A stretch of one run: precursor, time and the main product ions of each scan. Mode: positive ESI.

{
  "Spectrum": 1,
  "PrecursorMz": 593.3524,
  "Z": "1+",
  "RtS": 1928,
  "peak_list": [[263.090, 100.0], [353.228, 13.6], [441.265, 30.1], [455.301, 23.0], [461.434, 9.5], [473.387, 21.4], [531.419, 8.3], [533.453, 20.1], [535.468, 17.0], [537.472, 6.6], [557.446, 11.9], [575.410, 94.5], [576.586, 13.0], [584.935, 18.5]]
}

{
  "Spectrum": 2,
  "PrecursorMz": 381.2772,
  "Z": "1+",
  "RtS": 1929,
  "peak_list": [[151.141, 8.1], [165.213, 5.2], [195.228, 7.2], [209.206, 5.4], [223.245, 6.8], [265.247, 6.3], [279.327, 7.2], [307.371, 12.1], [321.393, 12.0], [322.299, 7.5], [325.302, 9.5], [345.376, 21.6], [363.369, 100.0], [364.440, 7.3]]
}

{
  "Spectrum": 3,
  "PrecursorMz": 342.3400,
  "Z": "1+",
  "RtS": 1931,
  "peak_list": [[267.297, 5.1], [282.336, 5.8], [324.361, 100.0], [325.339, 45.2], [326.324, 2.8]]
}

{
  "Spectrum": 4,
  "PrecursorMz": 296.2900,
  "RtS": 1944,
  "peak_list": [[83.053, 32.3], [111.093, 68.5], [125.165, 44.3], [142.040, 26.7], [156.116, 37.3], [170.140, 56.3], [184.181, 63.9], [198.205, 68.2], [212.163, 75.2], [218.120, 24.0], [240.203, 100.0], [254.300, 27.2], [278.312, 88.4], [279.335, 46.5]]
}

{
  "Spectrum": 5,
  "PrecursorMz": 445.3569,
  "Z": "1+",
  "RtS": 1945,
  "peak_list": [[207.095, 5.0], [221.103, 5.3], [307.277, 7.0], [311.329, 4.9], [325.257, 6.8], [341.131, 9.0], [367.221, 16.4], [385.449, 9.4], [387.372, 10.8], [389.325, 7.9], [399.416, 4.3], [409.439, 9.5], [427.292, 71.2], [429.157, 100.0]]
}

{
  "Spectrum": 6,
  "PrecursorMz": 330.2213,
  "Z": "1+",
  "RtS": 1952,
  "peak_list": [[205.149, 3.1], [207.211, 3.4], [209.191, 20.0], [210.158, 26.7], [235.120, 5.9], [236.232, 4.2], [267.227, 5.4], [270.323, 7.6], [271.165, 2.6], [272.262, 2.9], [288.201, 5.9], [310.300, 3.8], [312.359, 100.0], [313.280, 31.0]]
}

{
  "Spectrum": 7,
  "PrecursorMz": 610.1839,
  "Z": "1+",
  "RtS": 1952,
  "peak_list": [[149.045, 16.6], [167.056, 5.4], [221.084, 23.9], [225.043, 2.5], [239.095, 16.2], [281.051, 10.9], [285.010, 26.4], [299.062, 22.6], [311.295, 4.7], [344.976, 4.5], [355.070, 100.0], [400.985, 10.4], [415.037, 8.2], [418.996, 8.5]]
}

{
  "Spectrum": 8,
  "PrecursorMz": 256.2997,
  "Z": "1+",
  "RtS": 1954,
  "peak_list": [[124.037, 5.3], [125.044, 6.0], [162.137, 5.6], [184.194, 4.6], [196.155, 19.0], [197.254, 11.7], [200.157, 6.7], [212.077, 6.7], [214.248, 21.1], [220.091, 18.3], [224.248, 6.0], [238.136, 100.0], [239.166, 63.4], [241.199, 6.0]]
}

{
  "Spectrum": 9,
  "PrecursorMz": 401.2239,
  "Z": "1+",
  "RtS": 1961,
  "peak_list": [[193.211, 2.9], [239.233, 3.1], [299.307, 2.6], [301.235, 3.6], [311.301, 23.6], [323.172, 3.3], [345.185, 54.5], [346.142, 3.1], [355.428, 2.7], [365.327, 10.3], [371.431, 10.9], [382.438, 15.2], [383.363, 100.0], [384.297, 10.9]]
}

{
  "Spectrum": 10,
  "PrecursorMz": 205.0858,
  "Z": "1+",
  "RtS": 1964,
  "peak_list": [[95.122, 10.2], [115.844, 3.4], [135.130, 33.0], [145.050, 9.9], [146.912, 17.5], [149.041, 100.0], [163.045, 6.8], [165.103, 5.8], [177.175, 17.0], [186.083, 3.4], [187.211, 52.5], [201.099, 3.4], [203.116, 5.0]]
}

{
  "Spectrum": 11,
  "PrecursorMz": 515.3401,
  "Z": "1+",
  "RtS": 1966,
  "peak_list": [[117.070, 2.1], [232.112, 3.2], [347.141, 7.1], [385.193, 5.8], [403.203, 24.1], [441.255, 38.3], [459.265, 100.0], [497.314, 3.1]]
}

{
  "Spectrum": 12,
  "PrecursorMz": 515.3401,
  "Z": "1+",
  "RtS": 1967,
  "peak_list": [[441.266, 21.6], [455.334, 2.5], [457.503, 2.2], [459.305, 100.0], [496.653, 2.2], [497.376, 16.5], [498.433, 3.6]]
}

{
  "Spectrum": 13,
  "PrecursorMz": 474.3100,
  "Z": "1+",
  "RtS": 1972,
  "peak_list": [[95.086, 2.6], [105.033, 2.9], [109.102, 3.0], [117.070, 2.7], [133.065, 2.4], [146.060, 21.8], [195.138, 34.4], [306.126, 11.7], [325.310, 100.0], [329.282, 6.8], [354.278, 11.2], [362.188, 88.8], [418.214, 9.0], [418.253, 34.4]]
}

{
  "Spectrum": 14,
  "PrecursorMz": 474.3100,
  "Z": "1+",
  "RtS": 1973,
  "peak_list": [[325.327, 33.0], [331.275, 2.7], [354.369, 4.9], [362.267, 9.0], [414.349, 2.2], [417.418, 7.4], [418.302, 100.0], [419.121, 3.1], [438.432, 2.2], [439.327, 2.1], [455.489, 6.7], [456.559, 18.0], [457.367, 81.4], [457.998, 2.8]]
}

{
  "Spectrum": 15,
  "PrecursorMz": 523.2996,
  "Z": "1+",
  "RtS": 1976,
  "peak_list": [[117.071, 8.5], [167.083, 2.7], [193.129, 8.7], [207.245, 2.0], [221.103, 10.3], [247.208, 2.5], [297.202, 3.0], [309.202, 7.7], [325.201, 38.7], [401.249, 100.0], [445.431, 2.6], [505.377, 14.2]]
}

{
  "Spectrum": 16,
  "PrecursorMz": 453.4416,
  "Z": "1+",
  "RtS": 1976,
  "peak_list": [[91.055, 57.4], [95.086, 98.8], [96.922, 100.0], [105.033, 72.7], [106.894, 61.1], [109.065, 47.5], [109.101, 74.9], [132.102, 56.1], [133.085, 65.3], [148.848, 43.5], [160.948, 43.8], [170.147, 53.9], [233.097, 54.7], [435.319, 49.0]]
}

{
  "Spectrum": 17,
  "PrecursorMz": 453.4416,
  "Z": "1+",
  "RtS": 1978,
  "peak_list": [[233.132, 5.0], [318.323, 6.7], [351.241, 6.2], [365.221, 5.9], [369.208, 5.7], [379.361, 8.3], [393.414, 15.8], [395.457, 20.6], [398.286, 4.8], [407.485, 9.7], [417.446, 8.5], [435.393, 100.0], [436.383, 37.9], [444.271, 10.7]]
}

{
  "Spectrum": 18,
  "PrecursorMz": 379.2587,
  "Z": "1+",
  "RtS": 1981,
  "peak_list": [[165.116, 4.2], [251.265, 3.8], [267.223, 5.4], [279.324, 3.5], [295.291, 4.4], [317.231, 4.8], [319.184, 9.7], [321.389, 6.3], [323.306, 9.7], [337.410, 3.2], [343.249, 12.3], [351.419, 6.4], [361.283, 100.0], [362.228, 13.1]]
}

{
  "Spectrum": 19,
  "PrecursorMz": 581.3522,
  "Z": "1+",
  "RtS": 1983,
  "peak_list": [[284.247, 16.4], [298.294, 100.0], [299.187, 3.1], [387.343, 3.8], [503.276, 5.9], [519.219, 10.4], [520.367, 5.1], [521.393, 9.2], [523.406, 7.9], [525.257, 24.2], [526.374, 3.6], [562.523, 13.6], [563.453, 30.4], [564.424, 11.9]]
}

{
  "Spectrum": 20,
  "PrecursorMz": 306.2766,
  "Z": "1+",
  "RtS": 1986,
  "peak_list": [[127.990, 3.1], [135.162, 3.2], [176.150, 3.1], [192.105, 2.8], [194.214, 5.7], [222.277, 3.2], [246.254, 4.4], [250.118, 6.9], [250.730, 2.3], [270.278, 3.1], [288.283, 27.3], [289.224, 14.9], [292.213, 4.5], [306.280, 100.0]]
}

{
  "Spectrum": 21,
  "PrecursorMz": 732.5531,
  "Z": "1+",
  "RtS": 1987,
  "peak_list": [[184.020, 100.0], [184.839, 3.5], [373.240, 34.9], [374.316, 19.4], [547.426, 3.8], [591.462, 3.2], [647.505, 2.4], [672.522, 3.9], [673.544, 2.5], [687.526, 3.5], [688.546, 2.4], [697.546, 2.3], [714.556, 30.2], [715.567, 16.9]]
}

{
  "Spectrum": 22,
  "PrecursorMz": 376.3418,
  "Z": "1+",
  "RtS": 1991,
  "peak_list": [[157.053, 9.5], [177.175, 5.4], [209.236, 6.7], [222.189, 7.2], [293.181, 9.1], [302.262, 8.9], [313.361, 18.0], [316.286, 8.7], [320.367, 12.5], [331.264, 5.7], [332.805, 8.0], [341.253, 25.0], [358.244, 81.1], [359.354, 100.0]]
}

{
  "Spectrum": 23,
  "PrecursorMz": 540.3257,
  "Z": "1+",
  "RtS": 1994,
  "peak_list": [[201.148, 8.1], [283.102, 4.7], [284.282, 7.8], [325.233, 6.7], [327.253, 6.3], [420.430, 4.8], [427.396, 5.0], [480.487, 9.7], [482.492, 8.1], [505.286, 30.5], [507.082, 23.2], [521.865, 14.6], [522.537, 60.0], [523.416, 100.0]]
}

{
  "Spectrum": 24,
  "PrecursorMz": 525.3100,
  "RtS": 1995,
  "peak_list": [[117.088, 9.5], [193.121, 6.0], [194.084, 7.1], [221.081, 6.0], [222.132, 8.1], [310.243, 6.9], [325.281, 10.9], [326.178, 29.5], [327.193, 25.4], [401.230, 12.3], [402.267, 54.0], [403.238, 100.0], [507.405, 25.0], [508.327, 8.1]]
}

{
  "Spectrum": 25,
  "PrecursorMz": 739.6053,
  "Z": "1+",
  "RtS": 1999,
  "peak_list": [[184.107, 15.2], [455.298, 26.1], [457.323, 30.0], [621.109, 14.4], [624.607, 14.7], [641.596, 40.5], [677.543, 13.3], [680.616, 18.9], [681.685, 34.6], [703.664, 100.0], [720.889, 15.7], [721.670, 82.3], [722.525, 26.0], [723.340, 14.6]]
}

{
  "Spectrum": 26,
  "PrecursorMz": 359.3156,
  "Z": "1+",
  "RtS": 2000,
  "peak_list": [[342.339, 100.0], [343.251, 4.9]]
}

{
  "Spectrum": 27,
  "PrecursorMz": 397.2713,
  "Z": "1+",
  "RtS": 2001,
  "peak_list": [[111.139, 13.3], [137.110, 13.2], [151.170, 15.1], [166.184, 20.2], [179.218, 12.9], [271.193, 12.3], [323.299, 30.7], [337.351, 12.9], [338.301, 18.7], [341.354, 38.9], [350.352, 49.1], [351.337, 80.7], [378.459, 66.7], [379.366, 100.0]]
}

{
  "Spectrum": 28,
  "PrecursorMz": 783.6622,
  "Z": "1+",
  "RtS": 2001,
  "peak_list": [[146.982, 99.4], [147.985, 4.8], [181.077, 4.7], [184.073, 100.0], [185.077, 13.5], [207.925, 4.2], [302.724, 4.3], [502.567, 4.6], [568.781, 4.5], [578.521, 36.5], [599.504, 7.1], [600.504, 62.2], [723.475, 5.5], [724.499, 24.3]]
}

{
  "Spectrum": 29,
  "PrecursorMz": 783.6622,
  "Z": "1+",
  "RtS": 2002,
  "peak_list": [[499.342, 3.0], [599.956, 2.9], [600.639, 14.2], [605.632, 2.0], [717.639, 2.1], [723.594, 14.2], [724.623, 100.0], [725.631, 5.0], [735.593, 2.6], [747.636, 3.7], [765.664, 11.4], [766.512, 4.5]]
}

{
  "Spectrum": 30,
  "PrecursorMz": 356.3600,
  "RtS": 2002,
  "peak_list": [[95.085, 2.2], [97.101, 4.0], [105.070, 2.4], [109.102, 2.5], [111.117, 2.4], [117.070, 3.2], [285.009, 2.3], [286.010, 5.1], [287.004, 3.4], [295.299, 43.4], [296.330, 5.3], [310.311, 8.3], [310.344, 3.6], [338.342, 100.0]]
}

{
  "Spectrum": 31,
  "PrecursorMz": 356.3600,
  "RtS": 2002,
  "peak_list": [[295.361, 16.1], [338.397, 100.0], [339.296, 9.7]]
}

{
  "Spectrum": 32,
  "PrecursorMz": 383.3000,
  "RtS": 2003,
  "peak_list": [[95.086, 1.2], [117.157, 1.0], [146.823, 0.9], [151.102, 1.1], [217.869, 1.0], [324.108, 0.9], [326.908, 1.1], [340.359, 2.9], [341.360, 3.2], [354.373, 15.0], [355.376, 14.1], [356.352, 1.0], [365.319, 3.2], [383.300, 100.0]]
}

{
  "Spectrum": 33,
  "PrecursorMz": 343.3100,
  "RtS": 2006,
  "peak_list": [[83.091, 10.1], [95.087, 19.7], [96.117, 10.6], [109.068, 14.4], [110.090, 12.4], [111.071, 11.1], [123.157, 9.7], [250.306, 8.1], [267.329, 11.9], [268.255, 34.3], [269.326, 23.9], [286.298, 58.7], [287.285, 49.1], [343.313, 100.0]]
}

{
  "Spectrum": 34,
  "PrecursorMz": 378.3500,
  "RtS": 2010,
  "peak_list": [[96.883, 47.0], [120.081, 64.7], [120.940, 41.4], [211.901, 47.6], [258.223, 100.0], [260.238, 62.0], [273.062, 36.3], [273.075, 38.1], [292.193, 49.7], [336.321, 58.6], [347.278, 80.1], [360.327, 64.8]]
}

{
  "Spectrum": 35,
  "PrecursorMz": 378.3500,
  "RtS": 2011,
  "peak_list": [[123.037, 5.5], [209.110, 5.8], [266.203, 4.8], [301.273, 5.3], [307.293, 7.3], [318.187, 8.6], [332.349, 8.2], [333.251, 8.4], [342.349, 5.5], [343.245, 18.2], [350.426, 7.0], [360.326, 100.0], [361.308, 78.0], [362.150, 15.4]]
}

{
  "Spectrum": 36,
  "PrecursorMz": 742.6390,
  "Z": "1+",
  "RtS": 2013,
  "peak_list": [[117.070, 7.1], [135.011, 3.8], [157.067, 5.4], [184.073, 100.0], [193.101, 4.1], [341.306, 5.0], [441.337, 14.6], [459.215, 4.6], [460.220, 5.0], [477.226, 6.9], [478.231, 10.4], [601.515, 3.7], [627.468, 8.8], [707.592, 3.8]]
}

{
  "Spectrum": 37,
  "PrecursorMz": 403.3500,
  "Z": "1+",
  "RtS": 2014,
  "peak_list": [[175.145, 3.4], [176.125, 2.8], [240.214, 2.0], [254.231, 3.2], [258.226, 2.8], [272.259, 3.4], [276.267, 2.6], [342.355, 3.0], [356.392, 5.1], [366.402, 57.4], [367.373, 5.3], [384.393, 100.0], [385.399, 9.2]]
}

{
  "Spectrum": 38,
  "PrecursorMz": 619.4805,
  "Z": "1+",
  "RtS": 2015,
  "peak_list": [[184.051, 100.0], [601.520, 15.5]]
}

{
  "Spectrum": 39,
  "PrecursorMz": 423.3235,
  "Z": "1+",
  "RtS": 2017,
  "peak_list": [[127.102, 5.8], [140.174, 4.3], [164.139, 6.2], [165.167, 6.2], [333.407, 7.2], [349.292, 6.0], [363.333, 8.8], [365.362, 4.7], [377.344, 9.2], [382.265, 100.0], [387.420, 6.4], [404.386, 11.7], [405.374, 97.1], [406.410, 5.7]]
}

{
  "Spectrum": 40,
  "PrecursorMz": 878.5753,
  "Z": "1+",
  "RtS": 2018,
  "peak_list": [[527.382, 11.9], [583.556, 4.3], [637.417, 8.2], [675.496, 8.7], [693.415, 47.1], [731.565, 35.8], [749.391, 100.0], [750.187, 3.6], [787.699, 13.0], [804.985, 3.9], [805.589, 10.4], [843.634, 11.8], [860.693, 9.3], [861.732, 4.9]]
}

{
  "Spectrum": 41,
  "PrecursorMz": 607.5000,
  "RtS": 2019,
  "peak_list": [[95.086, 4.4], [97.101, 2.9], [109.101, 3.1], [323.226, 100.0], [341.236, 91.9], [359.247, 4.1]]
}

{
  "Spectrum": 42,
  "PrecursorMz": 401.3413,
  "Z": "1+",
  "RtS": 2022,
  "peak_list": [[159.170, 3.3], [175.206, 5.2], [189.078, 3.1], [203.254, 3.4], [219.210, 3.6], [229.178, 3.8], [253.159, 5.4], [257.308, 4.6], [271.222, 6.2], [275.273, 3.2], [341.307, 4.2], [355.417, 4.8], [365.396, 63.0], [383.388, 100.0]]
}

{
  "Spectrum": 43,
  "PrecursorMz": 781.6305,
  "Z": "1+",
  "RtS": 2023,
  "peak_list": [[146.982, 19.1], [184.073, 100.0], [185.077, 12.9], [262.051, 4.2], [409.170, 9.8], [423.150, 24.0], [425.164, 12.1], [441.162, 3.9], [449.164, 4.3], [467.177, 11.6], [576.506, 9.2], [598.492, 12.8], [689.413, 5.2], [715.433, 8.0]]
}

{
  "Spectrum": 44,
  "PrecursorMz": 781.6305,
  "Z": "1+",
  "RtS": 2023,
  "peak_list": [[497.302, 20.6], [598.616, 20.5], [599.615, 14.5], [683.674, 14.0], [689.531, 17.9], [715.544, 43.9], [721.557, 20.1], [722.669, 79.0], [723.633, 78.9], [733.715, 29.9], [745.620, 59.1], [746.638, 30.0], [763.617, 100.0], [764.641, 31.0]]
}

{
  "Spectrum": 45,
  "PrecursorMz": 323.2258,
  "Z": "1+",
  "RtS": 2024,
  "peak_list": [[97.116, 10.8], [109.135, 10.9], [111.137, 11.2], [123.144, 6.7], [137.168, 6.5], [167.120, 10.5], [219.163, 13.4], [231.220, 8.5], [239.222, 6.1], [245.189, 27.5], [249.289, 6.0], [287.309, 12.0], [304.333, 10.2], [305.246, 100.0]]
}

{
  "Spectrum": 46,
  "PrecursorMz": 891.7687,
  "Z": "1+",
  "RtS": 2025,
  "peak_list": [[490.687, 4.1], [491.349, 22.2], [533.052, 4.6], [607.544, 100.0], [706.928, 3.6], [757.123, 3.4], [772.694, 3.4], [804.762, 4.0], [805.956, 4.7], [831.745, 3.8], [833.616, 4.3], [855.741, 4.6], [873.677, 39.5], [874.666, 10.0]]
}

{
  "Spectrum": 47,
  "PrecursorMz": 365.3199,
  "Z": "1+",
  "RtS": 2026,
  "peak_list": [[157.042, 18.3], [159.112, 14.8], [185.134, 9.3], [199.204, 9.5], [211.186, 9.0], [225.197, 12.8], [239.198, 15.2], [253.200, 25.8], [267.207, 10.3], [281.324, 10.8], [309.287, 18.7], [323.353, 11.3], [329.391, 19.5], [347.362, 100.0]]
}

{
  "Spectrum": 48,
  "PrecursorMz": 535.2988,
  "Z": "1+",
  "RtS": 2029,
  "peak_list": [[129.043, 8.1], [193.106, 9.1], [205.101, 13.4], [207.135, 64.6], [233.108, 13.2], [297.217, 8.8], [309.240, 12.2], [311.209, 39.7], [327.234, 10.9], [337.227, 16.2], [413.268, 100.0], [414.380, 8.0], [415.315, 96.5], [517.462, 33.5]]
}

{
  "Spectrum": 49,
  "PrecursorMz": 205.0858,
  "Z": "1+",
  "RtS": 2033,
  "peak_list": [[107.102, 16.2], [121.139, 25.6], [123.117, 43.4], [135.069, 27.3], [141.149, 8.1], [145.104, 14.6], [146.998, 17.5], [161.155, 22.7], [163.101, 92.6], [169.068, 20.0], [177.090, 54.2], [187.204, 100.0], [188.215, 19.3], [203.094, 25.8]]
}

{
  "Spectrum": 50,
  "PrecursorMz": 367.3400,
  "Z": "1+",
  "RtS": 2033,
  "peak_list": [[133.090, 38.4], [145.068, 50.3], [147.079, 37.7], [159.098, 73.0], [173.130, 34.2], [187.149, 25.2], [213.166, 26.4], [219.180, 66.4], [227.167, 29.2], [241.197, 62.4], [255.197, 55.7], [307.238, 28.0], [311.263, 32.1], [349.336, 100.0]]
}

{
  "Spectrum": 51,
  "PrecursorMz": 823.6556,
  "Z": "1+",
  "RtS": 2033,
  "peak_list": [[106.895, 4.3], [184.073, 100.0], [185.076, 8.9], [204.148, 4.2], [286.992, 5.2], [323.883, 4.4], [423.150, 31.3], [423.323, 8.6], [441.162, 8.1], [576.211, 4.0], [644.851, 3.9], [784.794, 4.2], [787.073, 4.7], [805.481, 7.0]]
}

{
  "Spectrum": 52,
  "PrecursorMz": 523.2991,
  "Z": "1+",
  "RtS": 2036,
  "peak_list": [[117.058, 11.5], [193.070, 8.8], [221.070, 10.3], [297.248, 2.7], [309.150, 8.2], [323.198, 2.2], [325.183, 47.0], [401.249, 100.0], [445.409, 3.6], [505.384, 2.8]]
}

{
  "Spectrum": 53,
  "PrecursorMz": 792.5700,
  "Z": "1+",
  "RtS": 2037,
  "peak_list": [[605.645, 12.2], [606.634, 15.8], [607.614, 100.0], [608.460, 2.6], [651.547, 2.4], [733.743, 2.7], [756.647, 2.1], [774.590, 9.6], [775.611, 2.6]]
}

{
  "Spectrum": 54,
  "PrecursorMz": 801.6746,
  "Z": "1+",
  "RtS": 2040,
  "peak_list": [[184.073, 100.0], [185.077, 9.5], [198.945, 2.1], [283.019, 11.5], [519.440, 2.4]]
}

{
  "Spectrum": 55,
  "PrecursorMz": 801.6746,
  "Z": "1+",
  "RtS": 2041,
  "peak_list": [[184.029, 37.9], [283.048, 14.5], [517.345, 17.3], [519.527, 8.3], [603.628, 7.7], [616.778, 10.0], [625.677, 15.3], [660.790, 14.1], [741.674, 14.1], [742.740, 19.3], [757.565, 15.6], [765.748, 12.4], [783.689, 100.0], [784.562, 14.2]]
}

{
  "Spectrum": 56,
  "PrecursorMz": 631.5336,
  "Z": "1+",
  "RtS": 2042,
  "peak_list": [[347.295, 3.3], [364.346, 5.3], [390.374, 2.4], [476.509, 21.2], [502.565, 4.5], [519.493, 100.0], [520.495, 3.2], [613.456, 4.9]]
}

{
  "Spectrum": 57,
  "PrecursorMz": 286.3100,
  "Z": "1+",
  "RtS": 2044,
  "peak_list": [[85.095, 6.2], [103.130, 6.7], [173.217, 6.3], [187.161, 8.7], [188.175, 6.1], [202.207, 6.5], [215.184, 5.3], [216.265, 4.8], [226.159, 6.7], [229.285, 4.0], [244.306, 4.2], [266.291, 5.4], [268.284, 100.0], [269.162, 19.3]]
}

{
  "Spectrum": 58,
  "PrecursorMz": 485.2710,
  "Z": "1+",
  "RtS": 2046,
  "peak_list": [[166.180, 11.3], [200.170, 23.3], [228.265, 15.2], [366.240, 12.5], [367.239, 11.6], [425.351, 11.0], [427.389, 12.5], [429.398, 17.6], [439.379, 10.0], [443.384, 9.2], [449.465, 39.0], [466.546, 56.7], [467.431, 100.0], [468.457, 16.0]]
}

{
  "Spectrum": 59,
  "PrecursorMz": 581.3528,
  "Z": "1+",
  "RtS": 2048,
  "peak_list": [[438.953, 4.8], [461.313, 5.7], [520.451, 4.5], [521.400, 6.4], [523.414, 8.0], [525.256, 33.7], [526.417, 7.2], [536.455, 4.5], [537.474, 7.8], [545.712, 9.1], [562.616, 23.9], [563.531, 100.0], [564.504, 12.2], [565.200, 3.2]]
}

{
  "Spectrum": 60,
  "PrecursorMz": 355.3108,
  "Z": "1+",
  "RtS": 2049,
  "peak_list": [[117.070, 0.6], [233.153, 3.3], [285.009, 1.2], [299.164, 5.2], [355.310, 100.0]]
}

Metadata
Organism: Homo sapiens
Acquired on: LTQ Orbitrap Velos
Preparation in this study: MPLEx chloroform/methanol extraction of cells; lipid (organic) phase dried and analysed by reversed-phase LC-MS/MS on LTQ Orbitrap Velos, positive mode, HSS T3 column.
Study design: Lipidomics of primary human airway epithelial cells infected with recombinant icMERS-CoV or mock-treated, sampled over a 0 to 48 h time course. The design compares infected with time-matched mock cells to define the host lipid response.
Run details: treatment: icMERS-CoV infection; material: primary human airway epithelial cells; time: 12 h; method: lipidomics, positive mode, LC-MS/MS, LTQ Orbitrap Velos; extract: MPLEx chloroform/methanol, lipid phase
Title: Primary human airway epithelial cells lipidome response to an icMERS coronavirus
Keywords: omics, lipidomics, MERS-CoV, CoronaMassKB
